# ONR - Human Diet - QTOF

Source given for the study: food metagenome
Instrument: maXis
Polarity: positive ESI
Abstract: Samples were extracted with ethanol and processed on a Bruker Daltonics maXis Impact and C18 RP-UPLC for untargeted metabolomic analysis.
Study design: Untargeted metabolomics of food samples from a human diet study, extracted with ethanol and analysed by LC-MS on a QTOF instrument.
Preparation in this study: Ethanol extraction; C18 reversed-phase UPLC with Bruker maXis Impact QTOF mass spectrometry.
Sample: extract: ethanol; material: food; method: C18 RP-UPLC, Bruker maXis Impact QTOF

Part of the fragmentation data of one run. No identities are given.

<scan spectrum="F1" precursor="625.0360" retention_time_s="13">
<mz_array>219.083 235.057 393.972 455.991 475.994 477.990 540.006 558.016 622.028 623.030</mz_array>
<intensity_array>6 4 5 3 4 5 15 4 100 17</intensity_array>
</scan>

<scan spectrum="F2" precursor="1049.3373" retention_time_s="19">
<mz_array>362.097 365.106 366.109</mz_array>
<intensity_array>10 100 14</intensity_array>
</scan>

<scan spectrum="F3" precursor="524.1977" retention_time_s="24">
<mz_array>119.050 123.045 136.076 137.079 147.044 165.055 166.059 182.082 183.084</mz_array>
<intensity_array>5 13 71 8 9 100 11 90 10</intensity_array>
</scan>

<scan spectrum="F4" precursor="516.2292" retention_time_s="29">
<mz_array>86.097 132.102 133.108 136.061 174.038 186.991 247.012 261.030 272.065 365.103</mz_array>
<intensity_array>51 100 5 15 9 8 13 6 5 6</intensity_array>
</scan>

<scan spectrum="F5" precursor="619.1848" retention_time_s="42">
<mz_array>331.954 393.970 413.977 415.973 455.987 475.994 477.990 540.007 558.016 619.184</mz_array>
<intensity_array>11 19 11 12 15 19 39 100 34 10</intensity_array>
</scan>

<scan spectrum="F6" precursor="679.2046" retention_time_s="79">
<mz_array>135.005 365.106 622.031 679.206</mz_array>
<intensity_array>4 5 10 100</intensity_array>
</scan>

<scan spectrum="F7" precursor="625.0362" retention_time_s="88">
<mz_array>477.990 540.006 558.017 622.029 623.032</mz_array>
<intensity_array>4 11 4 100 17</intensity_array>
</scan>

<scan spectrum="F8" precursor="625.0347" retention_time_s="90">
<mz_array>477.990 540.007 558.017 622.028 623.032</mz_array>
<intensity_array>4 10 3 100 17</intensity_array>
</scan>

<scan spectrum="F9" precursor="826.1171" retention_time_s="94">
<mz_array>188.071 189.074 203.052 205.098 622.029 623.031</mz_array>
<intensity_array>32 5 5 12 100 12</intensity_array>
</scan>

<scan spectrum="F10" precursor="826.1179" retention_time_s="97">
<mz_array>188.071 189.075 203.053 205.098 622.029 623.033</mz_array>
<intensity_array>32 3 6 13 100 15</intensity_array>
</scan>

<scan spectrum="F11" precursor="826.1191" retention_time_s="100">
<mz_array>188.071 189.072 203.052 205.094 206.101 622.028 623.033 644.010 645.010</mz_array>
<intensity_array>42 3 12 13 3 100 17 17 3</intensity_array>
</scan>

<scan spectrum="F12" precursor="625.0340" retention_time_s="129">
<mz_array>477.989 540.007 558.016 622.029 623.031</mz_array>
<intensity_array>4 11 3 100 17</intensity_array>
</scan>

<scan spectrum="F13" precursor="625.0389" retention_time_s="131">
<mz_array>477.991 540.006 558.018 622.029 623.032</mz_array>
<intensity_array>4 11 4 100 18</intensity_array>
</scan>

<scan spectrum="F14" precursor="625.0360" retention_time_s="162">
<mz_array>477.989 540.007 558.017 622.029 623.031</mz_array>
<intensity_array>5 11 3 100 17</intensity_array>
</scan>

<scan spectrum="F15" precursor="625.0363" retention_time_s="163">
<mz_array>477.989 540.007 558.016 622.029 623.032</mz_array>
<intensity_array>4 12 4 100 18</intensity_array>
</scan>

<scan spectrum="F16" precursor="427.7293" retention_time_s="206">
<mz_array>109.028 127.039 155.094 164.985 192.106 235.117 237.122 252.150 425.141 426.141</mz_array>
<intensity_array>5 42 9 7 4 5 15 9 100 26</intensity_array>
</scan>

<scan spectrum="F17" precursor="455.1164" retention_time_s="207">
<mz_array>149.020 163.038 185.042 267.081 290.061 311.076 329.085 393.118 395.095 455.114</mz_array>
<intensity_array>19 9 6 9 6 15 38 10 15 100</intensity_array>
</scan>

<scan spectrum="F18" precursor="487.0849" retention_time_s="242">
<mz_array>135.004 185.040 267.086 324.024 325.030 333.171 377.019 379.154 485.220 487.085</mz_array>
<intensity_array>7 15 6 31 40 6 6 5 7 100</intensity_array>
</scan>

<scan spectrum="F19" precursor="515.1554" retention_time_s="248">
<mz_array>81.035 97.031 109.029 127.043 137.059 177.057 243.050 265.088 272.107 273.111</mz_array>
<intensity_array>8 9 100 11 12 9 20 12 56 8</intensity_array>
</scan>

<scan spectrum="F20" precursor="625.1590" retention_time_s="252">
<mz_array>477.990 540.006 558.017 622.029 623.031</mz_array>
<intensity_array>5 13 4 100 22</intensity_array>
</scan>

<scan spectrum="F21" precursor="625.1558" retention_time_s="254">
<mz_array>475.994 477.990 540.007 558.017 622.029 623.032</mz_array>
<intensity_array>3 5 13 4 100 22</intensity_array>
</scan>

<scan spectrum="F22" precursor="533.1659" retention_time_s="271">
<mz_array>149.060 150.067 161.060 162.067 177.055 291.075 311.093 323.092 324.093 341.100</mz_array>
<intensity_array>8 19 32 100 18 9 8 42 16 15</intensity_array>
</scan>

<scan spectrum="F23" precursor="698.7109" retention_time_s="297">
<mz_array>106.027 124.042 128.049 146.060 147.063 174.056 192.066 250.070 268.081 318.096</mz_array>
<intensity_array>10 8 8 100 8 59 15 10 33 7</intensity_array>
</scan>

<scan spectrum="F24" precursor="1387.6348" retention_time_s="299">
<mz_array>163.062 271.203 309.119 413.305 414.309 431.318 432.319 593.375 594.370 755.417</mz_array>
<intensity_array>10 19 13 52 14 100 25 16 10 9</intensity_array>
</scan>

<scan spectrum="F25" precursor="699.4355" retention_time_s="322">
<mz_array>251.099 269.102 351.184 369.195 370.197 387.206 388.211 699.432</mz_array>
<intensity_array>4 6 7 100 21 66 15 16</intensity_array>
</scan>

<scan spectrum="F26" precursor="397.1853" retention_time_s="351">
<mz_array>131.003 274.982 397.182</mz_array>
<intensity_array>13 7 100</intensity_array>
</scan>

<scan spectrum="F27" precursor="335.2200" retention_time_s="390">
<mz_array>135.117 195.098 199.065 211.064 213.006 229.073 248.089 259.094 294.247 335.219</mz_array>
<intensity_array>5 6 3 5 2 6 2 2 6 100</intensity_array>
</scan>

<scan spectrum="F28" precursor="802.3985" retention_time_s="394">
<mz_array>152.069 220.035 294.077 337.274 338.275 538.294 539.306 556.305 557.317 586.322</mz_array>
<intensity_array>13 20 12 100 17 21 12 79 21 14</intensity_array>
</scan>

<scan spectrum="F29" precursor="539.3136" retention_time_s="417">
<mz_array>86.098 104.108 146.983 337.269 483.192 483.248 484.252 537.303 539.311</mz_array>
<intensity_array>7 30 16 7 4 100 11 66 3</intensity_array>
</scan>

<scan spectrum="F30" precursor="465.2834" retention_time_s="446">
<mz_array>361.200 369.194 465.280</mz_array>
<intensity_array>5 7 100</intensity_array>
</scan>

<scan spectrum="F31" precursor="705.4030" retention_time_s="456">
<mz_array>184.073 543.354 544.393 644.007 705.405</mz_array>
<intensity_array>13 9 4 7 100</intensity_array>
</scan>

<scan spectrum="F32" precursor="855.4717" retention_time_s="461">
<mz_array>184.073 337.275 531.398 541.338 557.305 575.233 683.359 684.364 693.415 855.471</mz_array>
<intensity_array>2 2 2 2 1 3 7 2 2 100</intensity_array>
</scan>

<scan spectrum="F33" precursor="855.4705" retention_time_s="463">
<mz_array>337.272 487.283 531.402 546.357 575.232 576.235 683.362 684.364 693.418 855.471</mz_array>
<intensity_array>3 1 2 1 4 1 3 3 2 100</intensity_array>
</scan>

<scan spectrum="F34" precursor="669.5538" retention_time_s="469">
<mz_array>184.074 346.272 347.276</mz_array>
<intensity_array>39 100 24</intensity_array>
</scan>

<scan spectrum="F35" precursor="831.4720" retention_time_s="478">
<mz_array>184.074 313.278 507.400 531.407 575.231 576.228 659.358 660.364 669.419 831.470</mz_array>
<intensity_array>19 2 1 2 5 2 3 1 2 100</intensity_array>
</scan>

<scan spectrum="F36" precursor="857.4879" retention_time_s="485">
<mz_array>184.075 575.222 597.491 685.365 857.488</mz_array>
<intensity_array>8 4 3 5 100</intensity_array>
</scan>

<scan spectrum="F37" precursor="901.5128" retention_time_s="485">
<mz_array>164.922 220.034 355.227 603.531 621.280 673.440 683.357 901.511</mz_array>
<intensity_array>3 3 5 22 5 4 4 100</intensity_array>
</scan>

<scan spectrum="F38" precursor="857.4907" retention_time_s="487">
<mz_array>263.236 269.176 337.275 338.281 413.221 531.406 532.406 533.418 675.458 857.485</mz_array>
<intensity_array>5 5 22 8 9 20 6 5 4 100</intensity_array>
</scan>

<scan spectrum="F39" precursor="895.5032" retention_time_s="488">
<mz_array>184.074 355.213 615.263 683.360 684.372 733.432 734.453 895.501</mz_array>
<intensity_array>1 2 3 3 2 1 1 100</intensity_array>
</scan>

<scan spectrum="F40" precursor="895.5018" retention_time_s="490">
<mz_array>615.259 627.527 683.379 684.368 895.501</mz_array>
<intensity_array>7 2 2 2 100</intensity_array>
</scan>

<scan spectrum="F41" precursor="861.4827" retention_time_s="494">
<mz_array>374.258 377.267 378.269 509.280 510.285 561.531 857.485 858.494 859.492 861.481</mz_array>
<intensity_array>10 45 12 41 17 10 13 29 15 100</intensity_array>
</scan>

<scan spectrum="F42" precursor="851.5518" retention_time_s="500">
<mz_array>184.074 521.307 571.311 792.483 793.496 849.522 851.550</mz_array>
<intensity_array>15 5 6 9 7 7 100</intensity_array>
</scan>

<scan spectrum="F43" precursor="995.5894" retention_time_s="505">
<mz_array>229.146 991.562 993.573 995.593</mz_array>
<intensity_array>5 5 16 100</intensity_array>
</scan>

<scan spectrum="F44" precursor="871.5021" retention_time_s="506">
<mz_array>184.076 615.258 659.360 810.510 871.501</mz_array>
<intensity_array>4 6 5 2 100</intensity_array>
</scan>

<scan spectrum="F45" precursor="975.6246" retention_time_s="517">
<mz_array>279.233 280.236 337.274 338.280 353.271 371.278 615.498 616.503 633.509 634.512</mz_array>
<intensity_array>43 14 100 24 49 24 37 19 41 35</intensity_array>
</scan>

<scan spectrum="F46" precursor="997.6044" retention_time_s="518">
<mz_array>634.528 683.355 835.566 995.591 997.607</mz_array>
<intensity_array>3 4 3 71 100</intensity_array>
</scan>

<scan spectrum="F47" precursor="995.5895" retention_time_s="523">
<mz_array>575.495 991.563 992.557 993.570 995.592</mz_array>
<intensity_array>4 8 4 9 100</intensity_array>
</scan>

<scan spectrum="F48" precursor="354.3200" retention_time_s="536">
<mz_array>75.026 82.067 86.100 99.063 113.080 125.001 184.074 264.270 265.274 295.281</mz_array>
<intensity_array>6 5 5 12 5 18 100 66 12 6</intensity_array>
</scan>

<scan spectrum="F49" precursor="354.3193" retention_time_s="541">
<mz_array>86.097 99.063 101.042 113.078 117.075 125.000 184.074 185.078 264.268 265.272</mz_array>
<intensity_array>8 12 6 7 6 22 100 6 81 18</intensity_array>
</scan>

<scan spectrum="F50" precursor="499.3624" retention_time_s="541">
<mz_array>184.073 264.268 497.362 499.361</mz_array>
<intensity_array>11 4 7 100</intensity_array>
</scan>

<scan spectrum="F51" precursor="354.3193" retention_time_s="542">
<mz_array>85.047 86.097 99.062 117.074 124.999 184.073 185.080 230.142 264.269 265.272</mz_array>
<intensity_array>5 19 8 6 12 100 8 6 70 20</intensity_array>
</scan>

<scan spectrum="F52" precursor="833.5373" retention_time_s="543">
<mz_array>138.058 146.984 184.073 186.075 204.090 651.462 778.538 830.537 831.527 833.535</mz_array>
<intensity_array>9 9 58 14 16 7 13 7 15 100</intensity_array>
</scan>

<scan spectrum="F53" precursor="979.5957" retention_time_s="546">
<mz_array>306.279 308.292 575.515 683.365 684.366 699.354 700.356 725.544 977.577 979.596</mz_array>
<intensity_array>1 1 1 3 1 2 1 1 1 100</intensity_array>
</scan>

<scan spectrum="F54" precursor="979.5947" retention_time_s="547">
<mz_array>306.282 308.296 337.278 575.500 577.518 683.366 684.363 699.355 700.362 979.596</mz_array>
<intensity_array>1 1 1 1 1 3 1 2 1 100</intensity_array>
</scan>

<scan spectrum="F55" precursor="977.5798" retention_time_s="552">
<mz_array>282.281 306.282 337.276 614.500 683.358 684.377 697.339 725.564 779.537 977.580</mz_array>
<intensity_array>1 2 2 1 3 1 3 1 1 100</intensity_array>
</scan>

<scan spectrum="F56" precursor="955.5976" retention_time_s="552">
<mz_array>179.143 277.217 337.275 338.278 351.254 352.259 613.483 614.486 615.491 775.535</mz_array>
<intensity_array>17 41 78 20 41 8 100 41 10 8</intensity_array>
</scan>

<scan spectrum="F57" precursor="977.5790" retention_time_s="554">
<mz_array>306.277 308.296 339.291 575.508 683.368 684.368 697.336 699.367 815.520 977.577</mz_array>
<intensity_array>2 2 1 2 4 2 3 2 2 100</intensity_array>
</scan>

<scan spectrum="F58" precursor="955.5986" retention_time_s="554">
<mz_array>179.145 277.216 278.220 337.275 351.254 352.258 613.480 614.486 615.492 653.549</mz_array>
<intensity_array>20 57 10 69 57 13 100 50 13 11</intensity_array>
</scan>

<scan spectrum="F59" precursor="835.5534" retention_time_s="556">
<mz_array>146.983 184.074 521.307 555.313 575.513 595.470 768.485 778.539 833.539 835.551</mz_array>
<intensity_array>7 67 9 5 5 6 5 13 100 39</intensity_array>
</scan>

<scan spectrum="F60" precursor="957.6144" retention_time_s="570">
<mz_array>261.223 279.234 337.275 338.278 353.268 615.497 616.501 953.581 954.583 955.589</mz_array>
<intensity_array>12 31 100 19 61 55 25 32 33 47</intensity_array>
</scan>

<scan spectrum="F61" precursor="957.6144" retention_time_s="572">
<mz_array>279.232 337.274 338.280 353.270 354.273 615.498 616.501 655.567 777.550 955.597</mz_array>
<intensity_array>20 100 26 34 16 43 25 13 12 18</intensity_array>
</scan>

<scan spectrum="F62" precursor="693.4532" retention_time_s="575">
<mz_array>155.009 211.095 437.214 505.353 506.354 549.480 599.503 690.497 691.508 693.455</mz_array>
<intensity_array>5 13 6 9 5 6 14 9 59 100</intensity_array>
</scan>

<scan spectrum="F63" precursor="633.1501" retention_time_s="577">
<mz_array>223.066 224.064 225.061 299.063 343.021 355.072 356.072 357.068 360.030 633.150</mz_array>
<intensity_array>7 3 5 3 2 10 6 11 3 100</intensity_array>
</scan>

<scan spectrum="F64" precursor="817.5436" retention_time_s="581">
<mz_array>184.074 185.077 243.087 319.228 337.273 521.309 522.311 537.303 538.305 817.543</mz_array>
<intensity_array>12 1 1 1 2 10 3 8 2 100</intensity_array>
</scan>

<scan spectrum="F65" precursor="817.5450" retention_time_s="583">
<mz_array>184.074 185.075 337.271 373.183 521.309 522.314 537.304 538.311 677.547 817.542</mz_array>
<intensity_array>35 3 2 1 6 2 10 2 2 100</intensity_array>
</scan>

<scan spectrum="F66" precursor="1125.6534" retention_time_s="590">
<mz_array>338.273 845.412 846.416 956.606 1125.652</mz_array>
<intensity_array>1 2 2 1 100</intensity_array>
</scan>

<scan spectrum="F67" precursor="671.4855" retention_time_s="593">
<mz_array>311.258 333.200 335.221 391.242 573.487 574.496 575.508 601.443 669.467 671.484</mz_array>
<intensity_array>7 4 8 5 8 4 5 6 19 100</intensity_array>
</scan>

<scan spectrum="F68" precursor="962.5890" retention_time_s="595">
<mz_array>681.347 682.346 683.360 684.363 799.535 962.588</mz_array>
<intensity_array>8 3 7 2 2 100</intensity_array>
</scan>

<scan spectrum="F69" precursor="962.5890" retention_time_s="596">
<mz_array>681.347 682.350 683.362 684.362 799.534 962.589</mz_array>
<intensity_array>9 3 7 2 2 100</intensity_array>
</scan>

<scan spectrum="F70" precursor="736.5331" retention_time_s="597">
<mz_array>184.074 304.264 305.267 306.277 313.273 337.273 338.275 361.274 601.521 736.533</mz_array>
<intensity_array>4 5 1 3 1 1 1 2 1 100</intensity_array>
</scan>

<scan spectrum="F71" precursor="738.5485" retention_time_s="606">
<mz_array>184.074 304.267 361.275 484.327 597.488 598.492 599.498 601.518 738.549</mz_array>
<intensity_array>5 1 1 1 5 2 1 1 100</intensity_array>
</scan>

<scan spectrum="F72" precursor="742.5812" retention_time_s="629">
<mz_array>164.010 184.074 262.253 263.258 544.508 562.521 603.535 604.539 740.565 742.576</mz_array>
<intensity_array>18 100 51 12 15 8 40 11 55 11</intensity_array>
</scan>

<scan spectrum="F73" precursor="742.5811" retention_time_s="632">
<mz_array>164.008 184.074 262.253 263.256 265.254 577.516 599.506 603.536 604.537 740.518</mz_array>
<intensity_array>19 100 59 9 10 12 11 100 33 13</intensity_array>
</scan>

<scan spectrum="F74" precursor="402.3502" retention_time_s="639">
<mz_array>109.067 136.052 137.060 138.067 149.060 150.069 163.077 177.091 178.094 402.350</mz_array>
<intensity_array>7 32 100 54 6 11 8 93 13 53</intensity_array>
</scan>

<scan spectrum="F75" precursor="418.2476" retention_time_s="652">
<mz_array>137.058 150.068 151.076 152.080 163.076 164.082 177.096 191.109 205.125 416.365</mz_array>
<intensity_array>4 33 100 17 5 5 5 21 5 29</intensity_array>
</scan>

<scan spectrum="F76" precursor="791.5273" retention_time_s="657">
<mz_array>184.074 511.289 512.292 535.288 536.292 615.496 653.549 788.549 789.552 791.528</mz_array>
<intensity_array>21 7 2 11 3 3 3 2 3 100</intensity_array>
</scan>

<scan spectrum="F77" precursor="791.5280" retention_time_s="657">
<mz_array>184.074 185.078 511.287 512.291 535.288 536.295 615.496 653.547 789.552 791.528</mz_array>
<intensity_array>26 3 8 3 14 2 4 3 8 100</intensity_array>
</scan>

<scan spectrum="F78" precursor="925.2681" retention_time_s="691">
<mz_array>223.065 299.065 341.019 355.070 356.071 357.070 359.029 371.100 372.101 429.087</mz_array>
<intensity_array>18 18 17 100 32 25 27 41 15 30</intensity_array>
</scan>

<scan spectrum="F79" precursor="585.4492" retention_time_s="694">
<mz_array>139.076 181.080 237.110 306.279 333.170 529.384 558.022 583.278 583.477 585.449</mz_array>
<intensity_array>2 3 3 2 2 10 3 3 4 100</intensity_array>
</scan>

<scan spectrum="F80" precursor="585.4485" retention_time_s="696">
<mz_array>197.079 558.018 585.450</mz_array>
<intensity_array>8 12 100</intensity_array>
</scan>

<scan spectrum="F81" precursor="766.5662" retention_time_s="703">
<mz_array>164.008 184.074 185.077 603.538 625.520 626.519 627.532 723.493</mz_array>
<intensity_array>16 100 4 6 7 5 3 6</intensity_array>
</scan>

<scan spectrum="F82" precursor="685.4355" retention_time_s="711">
<mz_array>685.436</mz_array>
<intensity_array>100</intensity_array>
</scan>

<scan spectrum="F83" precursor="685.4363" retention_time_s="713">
<mz_array>685.436</mz_array>
<intensity_array>100</intensity_array>
</scan>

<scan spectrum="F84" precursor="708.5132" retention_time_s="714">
<mz_array>439.196 495.266 496.268 551.327 552.329 607.390 608.399 663.452 664.456 665.448</mz_array>
<intensity_array>18 87 22 100 21 71 38 62 49 15</intensity_array>
</scan>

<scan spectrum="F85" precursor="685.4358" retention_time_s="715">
<mz_array>685.436</mz_array>
<intensity_array>100</intensity_array>
</scan>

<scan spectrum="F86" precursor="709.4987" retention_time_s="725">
<mz_array>184.069 327.227 641.441 641.512 642.514 643.518 707.174 707.450</mz_array>
<intensity_array>5 4 3 100 48 12 8 4</intensity_array>
</scan>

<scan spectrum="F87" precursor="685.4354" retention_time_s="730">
<mz_array>615.496 616.499 617.494 683.373 683.561 685.436</mz_array>
<intensity_array>56 31 3 4 3 100</intensity_array>
</scan>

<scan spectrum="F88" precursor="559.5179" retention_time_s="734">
<mz_array>123.041 237.112 313.128 559.517</mz_array>
<intensity_array>6 5 4 100</intensity_array>
</scan>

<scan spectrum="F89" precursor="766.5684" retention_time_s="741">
<mz_array>101.070 120.966 164.008 184.074 185.076 603.531 604.540 625.516 626.513 723.495</mz_array>
<intensity_array>4 8 29 100 8 12 4 12 10 4</intensity_array>
</scan>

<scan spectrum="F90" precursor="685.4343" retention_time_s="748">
<mz_array>684.360 685.434</mz_array>
<intensity_array>4 100</intensity_array>
</scan>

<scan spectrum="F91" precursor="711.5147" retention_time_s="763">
<mz_array>181.084 643.527 644.529 645.530</mz_array>
<intensity_array>5 100 37 12</intensity_array>
</scan>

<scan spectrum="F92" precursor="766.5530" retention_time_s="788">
<mz_array>120.967 164.009 184.074 185.077 603.537 625.518 626.523 627.535 628.540 723.493</mz_array>
<intensity_array>7 14 100 6 6 8 4 6 3 7</intensity_array>
</scan>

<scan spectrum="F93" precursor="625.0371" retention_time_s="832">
<mz_array>477.990 540.007 558.018 622.029 623.032</mz_array>
<intensity_array>4 11 4 100 18</intensity_array>
</scan>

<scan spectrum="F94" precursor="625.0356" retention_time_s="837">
<mz_array>477.990 540.006 558.017 622.029 623.032</mz_array>
<intensity_array>4 11 4 100 18</intensity_array>
</scan>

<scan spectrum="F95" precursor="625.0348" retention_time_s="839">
<mz_array>477.990 540.006 558.017 622.029 623.032</mz_array>
<intensity_array>5 11 4 100 18</intensity_array>
</scan>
